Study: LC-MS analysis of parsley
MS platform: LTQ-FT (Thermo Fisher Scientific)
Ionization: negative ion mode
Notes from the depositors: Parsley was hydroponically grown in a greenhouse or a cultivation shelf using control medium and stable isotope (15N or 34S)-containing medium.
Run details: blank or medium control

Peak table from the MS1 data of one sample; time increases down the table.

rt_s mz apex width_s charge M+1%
6037 506.3787 1.4e3 46 - -
6037 475.2323 1.2e3 74 - -
6037 797.5463 1.2e3 28 - -
6039 523.2171 2.5e3 33 - -
6039 518.9651 2.3e3 116 - -
6039 445.2500 2.2e3 18 - -
6039 800.5363 2.2e3 43 - -
6039 518.3419 2.1e3 116 - -
6039 751.5571 1.8e3 59 - -
6039 345.4605 1.8e3 38 - -
6039 422.2662 1.7e3 141 - -
6039 331.2490 1.7e3 51 - -
6039 481.3512 1.5e3 108 - -
6039 597.3133 1.4e3 57 - -
6039 844.0952 1.3e3 49 - -
6042 492.1269 1.9e3 66 - -
6042 427.2292 1.8e3 79 - -
6042 452.2955 1.7e3 46 - -
6042 584.3562 1.4e3 36 - -
6044 463.2319 2.3e3 49 - -
6044 1129.4242 2.1e3 77 - -
6044 755.5089 2.0e3 49 - -
6044 381.2413 1.7e3 51 - -
6044 325.1408 1.6e3 49 - -
6044 394.9762 1.6e3 77 - -
6044 643.5343 1.5e3 141 - -
6044 439.2195 1.5e3 72 - -
6044 855.4912 9.4e2 31 - -
6047 561.6373 2.0e3 275 - -
6047 802.5607 1.8e3 54 - -
6047 510.1876 1.8e3 198 - -
6047 516.7287 1.7e3 267 - -
6047 501.0162 1.4e3 62 - -
6049 368.4922 2.3e3 33 - -
6049 345.4638 2.2e3 20 - -
6049 490.1297 2.1e3 41 - -
6049 470.2165 2.0e3 59 - -
6049 325.1418 1.9e3 28 - -
6049 520.8440 1.7e3 103 - -
6049 963.5446 1.5e3 23 - -
6049 460.6126 1.5e3 20 - -
6049 499.2394 1.4e3 18 - -
6049 425.1838 1.4e3 15 - -
6049 394.8136 1.3e3 18 - -
6049 263.2083 1.1e3 21 - -
6052 1151.7642 2.4e3 38 - -
6052 271.0675 1.8e3 92 - -
6052 500.1588 1.7e3 72 - -
6052 261.0387 1.1e3 38 - -
6054 439.2736 2.3e3 59 - -
6054 325.1843 1.9e3 131 - -
6054 389.2367 1.9e3 74 - -
6054 1094.9343 1.7e3 75 - -
6054 503.2641 1.3e3 41 - -
6054 533.2456 1.3e3 13 - -
6054 733.5289 1.2e3 51 - -
6057 430.9736 2.2e3 214 - -
6057 368.4980 2.0e3 20 - -
6057 975.7522 1.7e3 56 - -
6057 563.5440 1.5e3 80 - -
6057 647.3425 1.4e3 26 - -
6057 687.5439 9.6e2 28 - -
6060 611.6092 2.3e3 234 - -
6060 921.2338 2.2e3 20 - -
6060 480.7078 2.1e3 103 - -
6060 345.4682 1.9e3 18 - -
6060 725.5310 1.9e3 41 - -
6060 957.1357 1.8e3 175 - -
6060 380.9767 1.7e3 155 - -
6060 432.2450 1.7e3 56 - -
6060 826.4490 1.7e3 69 - -
6060 753.5656 1.6e3 33 - -
6060 263.2155 1.4e3 13 - -
6060 489.2071 1.2e3 38 - -
6060 425.2857 1.1e3 31 - -
6062 518.5909 2.1e3 111 - -
6062 797.4779 2.1e3 102 - -
6062 750.9942 1.9e3 118 - -
6062 514.2418 1.8e3 115 - -
6062 442.2838 1.8e3 18 - -
6062 516.8523 1.5e3 132 - -
6062 450.3180 1.2e3 33 - -
6062 519.2408 1.1e3 56 - -
6062 443.2333 9.5e2 20 - -
6065 752.5729 1.5e3 41 - -
6065 460.6222 1.5e3 20 - -
6065 521.0959 1.4e3 87 - -
6065 394.8183 1.4e3 20 - -
6065 563.2496 1.3e3 31 - -
6065 409.2183 1.1e3 43 - -
6065 225.0620 9.0e2 46 - -
6065 218.9637 7.6e2 28 - -
6067 467.2504 1.8e3 90 - -
6067 811.5252 1.8e3 85 - -
6067 482.2116 1.5e3 46 - -
6067 515.8636 1.5e3 51 - -
6067 481.2437 1.4e3 20 - -
6067 413.2499 1.3e3 167 - -
6067 703.5725 9.9e2 20 - -
6070 325.1456 2.0e3 66 - -
6070 635.2876 1.8e3 41 - -
6070 1044.9373 1.8e3 97 - -
6070 837.4820 1.7e3 36 - -
6070 330.9799 1.5e3 67 - -
6070 425.1871 1.5e3 15 - -
6070 782.4532 1.5e3 69 - -
6070 734.5509 1.5e3 43 - -
6070 678.5371 1.4e3 64 - -
6070 382.2629 1.4e3 15 - -
6070 515.2353 1.2e3 15 - -
6072 1104.6861 2.1e3 20 - -
6072 789.4458 1.9e3 79 - -
6072 584.3566 1.8e3 46 - -
6072 822.4917 8.7e2 18 - -
6075 1105.4868 2.5e3 10 - -
6075 485.2530 2.4e3 82 - -
6075 711.4898 1.7e3 64 - -
6075 691.5005 1.6e3 23 - -
6075 508.1990 1.5e3 105 - -
6075 516.6045 1.1e3 26 - -
6075 765.5204 1.1e3 15 - -
6075 453.2788 1.0e3 28 - -
6077 502.5086 1.7e3 26 - -
6077 565.6106 1.5e3 26 - -
6077 594.9634 1.3e3 36 - -
6077 742.5335 1.3e3 36 - -
6077 844.5344 1.3e3 26 - -
6077 368.5067 1.2e3 26 - -
6077 885.6110 1.1e3 13 - -
6077 694.9574 1.1e3 28 - -
6077 444.2630 1.1e3 23 - -
6077 723.5108 9.1e2 38 - -
6080 659.5295 2.1e3 129 - -
6080 673.5079 1.4e3 18 - -
6080 443.2502 1.2e3 21 - -
6080 499.2404 1.2e3 20 - -
6083 502.5268 2.2e3 21 - -
6083 432.2453 1.5e3 106 - -
6083 622.9576 1.5e3 18 - -
6083 786.4625 9.9e2 26 - -
6085 481.3028 2.2e3 152 - -
6085 788.4563 1.2e3 28 - -
6085 715.5372 1.2e3 75 - -
6085 644.9602 8.3e2 28 - -
6088 1104.6241 1.8e3 13 - -
6088 357.2465 1.5e3 31 - -
6088 452.2953 1.3e3 26 - -
6088 705.4990 1.2e3 51 - -
6088 399.2160 7.6e2 41 - -
6090 516.2342 1.7e3 267 - -
6090 481.2442 1.5e3 23 - -
6090 690.5898 1.4e3 21 - -
6090 450.2255 1.3e3 31 - -
6090 483.3995 1.2e3 23 - -
6090 614.0451 1.2e3 26 - -
6090 793.5152 9.4e2 26 - -
6090 329.2334 9.1e2 23 - -
6093 1118.7618 2.2e3 90 - -
6093 518.2176 1.8e3 64 - -
6093 755.5084 1.6e3 90 - -
6093 459.2009 1.4e3 18 - -
6095 345.4839 1.7e3 31 - -
6095 693.5378 1.1e3 31 - -
6095 743.5260 8.0e2 18 - -
6098 442.2657 1.8e3 10 - -
6098 487.2497 1.3e3 21 - -
6098 641.5736 1.3e3 44 - -
6098 634.2918 9.6e2 34 - -
6101 1152.7676 1.9e3 80 - -
6101 450.7898 1.7e3 131 - -
6101 472.2772 1.4e3 95 - -
6101 1082.7694 1.4e3 41 - -
6103 311.1687 1.9e3 110 - -
6103 426.2443 1.8e3 189 - -
6103 345.4737 1.8e3 72 - -
6106 705.5177 2.3e3 101 - -
6106 552.1882 2.1e3 54 - -
6106 720.5728 2.1e3 116 - -
6106 442.2661 1.7e3 15 - -
6106 1103.7604 1.3e3 39 - -
6106 587.3220 1.3e3 64 - -
6108 960.9711 2.2e3 144 - -
6108 576.3243 2.1e3 33 - -
6108 842.1190 2.0e3 18 - -
6108 445.2494 2.0e3 59 - -
6108 559.8892 2.0e3 225 - -
6108 506.3787 1.8e3 57 - -
6108 706.5645 9.4e2 31 - -
6111 409.2624 1.3e3 44 - -
6111 758.5269 1.1e3 15 - -
6111 765.5229 1.0e3 18 - -
6114 1090.8042 2.3e3 77 - -
6114 325.1609 2.0e3 62 - -
6114 394.8349 1.8e3 21 - -
6114 440.2819 1.7e3 23 - -
6114 837.6149 1.3e3 31 - -
6114 254.2573 1.1e3 26 - -
6114 459.2004 9.1e2 13 - -
6116 692.5218 1.6e3 62 - -
6116 783.4927 1.2e3 18 - -
6116 327.7166 1.0e3 28 - -
6116 939.8248 9.9e2 21 - -
6119 442.2841 2.1e3 57 - -
6119 797.5473 2.0e3 77 - -
6119 502.5037 1.8e3 18 - -
6119 963.5446 1.5e3 57 - -
6119 527.0770 1.4e3 10 - -
6119 706.5754 1.4e3 28 - -
6119 263.2172 1.3e3 21 - -
6119 427.2292 1.2e3 36 - -
6119 298.2471 9.5e2 26 - -
6121 779.5353 2.3e3 126 - -
6121 921.2395 2.2e3 18 - -
6121 480.1734 2.1e3 208 - -
6121 482.4264 2.1e3 28 - -
6121 743.5267 1.6e3 31 - -
6121 414.2344 1.4e3 33 - -
6121 501.0151 1.3e3 10 - -
6121 989.8239 1.3e3 26 - -
6121 297.1531 1.3e3 74 - -
6121 737.5077 1.3e3 46 - -
6121 822.4892 1.2e3 18 - -
6121 679.5011 1.1e3 62 - -
6124 343.2675 1.9e3 36 - -
6124 734.5514 1.9e3 77 - -
6124 450.2252 1.7e3 31 - -
6124 439.2738 1.5e3 70 - -
6124 745.4941 1.4e3 23 - -
6124 383.2417 1.4e3 39 - -
6124 528.2945 1.4e3 39 - -
6124 452.2932 1.1e3 31 - -
6126 473.2709 2.4e3 90 - -
6126 368.5143 1.8e3 64 - -
6126 449.9440 1.7e3 172 - -
6126 1151.7644 1.5e3 28 - -
6126 471.2914 1.4e3 46 - -
6126 542.1598 1.4e3 80 - -
6126 687.5436 9.5e2 18 - -
6129 806.5149 2.0e3 132 - -
6129 480.8150 1.9e3 302 - -
6129 357.2468 1.5e3 46 - -
6129 742.5339 1.4e3 49 - -
6129 701.5401 1.4e3 49 - -
6129 480.9226 1.3e3 106 - -
6129 591.2163 9.7e2 18 - -
6132 826.4512 2.0e3 59 - -
6132 448.2621 1.7e3 227 - -
6132 503.2813 1.2e3 18 - -
6132 463.2925 1.1e3 57 - -
6134 520.0898 1.9e3 124 - -
6134 1044.9380 1.7e3 138 - -
6134 405.2864 1.4e3 120 - -
6137 442.2836 1.8e3 18 - -
6137 443.2340 1.5e3 34 - -
6137 452.2952 1.2e3 18 - -
6137 532.2512 1.2e3 26 - -
6137 443.2507 1.1e3 109 - -
6139 584.3570 2.4e3 64 - -
6139 517.5965 1.5e3 122 - -
6139 748.5493 1.3e3 54 - -
6139 855.4919 1.2e3 23 - -
6139 733.5307 1.2e3 41 - -
6139 678.3212 1.1e3 15 - -
6142 368.5082 2.2e3 23 - -
6142 325.1527 1.8e3 83 - -
6142 868.4508 1.7e3 59 - -
6142 522.2257 1.5e3 21 - -
6142 517.9695 1.4e3 54 - -
6144 519.5898 2.3e3 304 - -
6144 345.4750 1.9e3 49 - -
6144 276.3809 1.1e3 23 - -
6144 541.2520 9.7e2 36 - -
6147 400.2553 2.4e3 57 - -
6147 562.5156 2.1e3 302 - -
6147 1129.4192 2.0e3 119 - -
6147 485.2529 1.6e3 16 - -
6147 519.2408 1.5e3 34 - -
6147 587.2575 1.5e3 16 - -
6147 444.2630 1.1e3 41 - -
6147 251.2532 8.9e2 31 - -
6150 690.9056 2.1e3 26 - -
6150 559.4536 2.0e3 196 - -
6150 677.4870 1.7e3 41 - -
6150 453.2608 1.4e3 99 - -
6152 498.3475 2.5e3 118 - -
6152 502.4959 2.3e3 44 - -
6152 921.2234 1.7e3 10 - -
6152 542.1599 1.5e3 16 - -
6152 519.9646 1.5e3 36 - -
6152 425.1892 1.5e3 34 - -
6152 564.7233 1.5e3 172 - -
6152 693.5383 1.5e3 47 - -
6152 473.2531 1.5e3 157 - -
6152 450.3157 1.4e3 29 - -
6152 750.9922 1.3e3 23 - -
6152 853.6331 1.1e3 13 - -
6155 1104.6093 2.3e3 34 - -
6155 629.5553 2.2e3 42 - -
6155 705.5545 1.8e3 78 - -
6155 775.5209 1.8e3 67 - -
6155 449.3821 1.7e3 109 - -
6155 523.3677 1.7e3 39 - -
6155 527.0774 1.3e3 39 - -
6155 781.5522 1.2e3 29 - -
6155 382.2636 9.7e2 52 - -
6157 412.2375 2.1e3 39 - -
6157 715.5376 1.6e3 68 - -
6157 325.1487 1.5e3 23 - -
6157 676.5280 1.2e3 83 - -
6157 515.2357 1.1e3 21 - -
6160 851.5174 2.4e3 41 - -
6160 584.3562 2.1e3 21 - -
6160 844.5378 1.6e3 143 - -
6160 737.5109 1.3e3 57 - -
6160 271.2281 1.3e3 46 - -
6160 523.3313 1.1e3 28 - -
6160 380.9768 1.1e3 13 - -
6160 532.2534 1.1e3 26 - -
6160 453.2795 1.1e3 83 - -
6163 645.5501 2.3e3 41 - -
6163 614.1392 2.3e3 26 - -
6163 443.2347 2.2e3 39 - -
6163 552.7261 1.5e3 26 - -
6163 687.5457 1.4e3 86 - -
6165 973.8324 2.2e3 46 1 62
6165 315.2542 1.8e3 52 - -
6165 595.2391 1.7e3 62 - -
6165 821.5660 1.3e3 133 - -
6165 514.3051 1.3e3 65 - -
6165 520.2619 1.3e3 13 - -
6165 455.2605 1.1e3 29 - -
6165 427.2108 1.1e3 62 - -
6168 506.3792 2.3e3 54 - -
6168 1104.6359 2.2e3 10 - -
6168 767.4992 2.1e3 26 - -
6168 480.2816 1.7e3 23 - -
6168 837.6157 1.5e3 31 - -
6168 451.0723 1.5e3 159 - -
6168 776.5241 1.1e3 16 - -
6168 523.3783 1.0e3 28 - -
6170 400.2554 2.5e3 26 - -
6170 515.2823 1.8e3 182 - -
6170 779.5183 1.6e3 191 - -
6170 755.5094 1.5e3 60 - -
6170 707.5150 1.3e3 124 - -
6173 503.1991 1.6e3 102 - -
6173 749.4297 1.6e3 186 - -
6173 269.2123 1.5e3 57 - -
6173 1082.7719 1.4e3 36 - -
6175 502.5116 2.1e3 26 - -
6175 597.3144 2.0e3 78 - -
6175 690.5902 1.7e3 170 - -
6175 564.2786 1.3e3 31 - -
6175 706.5220 1.2e3 49 - -
6178 517.2795 9.2e2 31 - -
6178 397.1999 8.3e2 29 - -
6181 584.3571 2.0e3 34 - -
6181 754.5686 1.6e3 118 - -
6181 571.3630 1.5e3 112 - -
6181 253.2538 1.5e3 29 - -
6181 690.9664 1.4e3 26 - -
6181 522.2619 1.3e3 39 - -
6181 960.9721 1.3e3 21 - -
6183 394.8250 1.8e3 34 - -
6183 471.2919 1.6e3 81 - -
6183 702.5619 1.5e3 52 - -
6183 377.2737 1.1e3 21 - -
6183 767.4408 1.0e3 36 - -
6186 425.2039 1.9e3 31 - -
6186 368.5104 1.9e3 23 - -
6186 345.4785 1.7e3 31 - -
6186 325.1559 1.6e3 26 - -
6186 641.5739 1.5e3 96 - -
6186 485.2528 1.2e3 42 - -
6186 251.2572 9.9e2 26 - -
6186 450.3161 9.4e2 50 - -
6188 325.1443 1.6e3 76 - -
6188 503.2819 1.4e3 119 - -
6188 558.5856 1.1e3 18 - -
6188 453.2533 9.6e2 21 - -
6188 311.1690 7.9e2 21 - -
6191 345.4732 2.2e3 34 - -
6191 518.3374 2.1e3 18 - -
6191 701.5405 1.7e3 86 - -
6191 602.3401 1.7e3 34 - -
6191 514.2429 1.5e3 94 - -
6191 379.2444 1.3e3 44 - -
6191 452.2949 1.3e3 37 - -
6191 825.5898 1.2e3 47 - -
6191 518.9650 9.3e2 29 - -
6194 520.3416 1.8e3 47 - -
6194 758.5274 1.8e3 52 - -
6194 528.3663 1.5e3 16 - -
6194 734.5527 1.4e3 23 - -
6194 742.5329 1.4e3 65 - -
6194 833.5448 1.2e3 26 - -
6194 501.0156 1.1e3 31 - -
6194 763.5763 1.1e3 18 - -
6194 405.2683 9.5e2 42 - -
6196 885.6104 2.4e3 165 - -
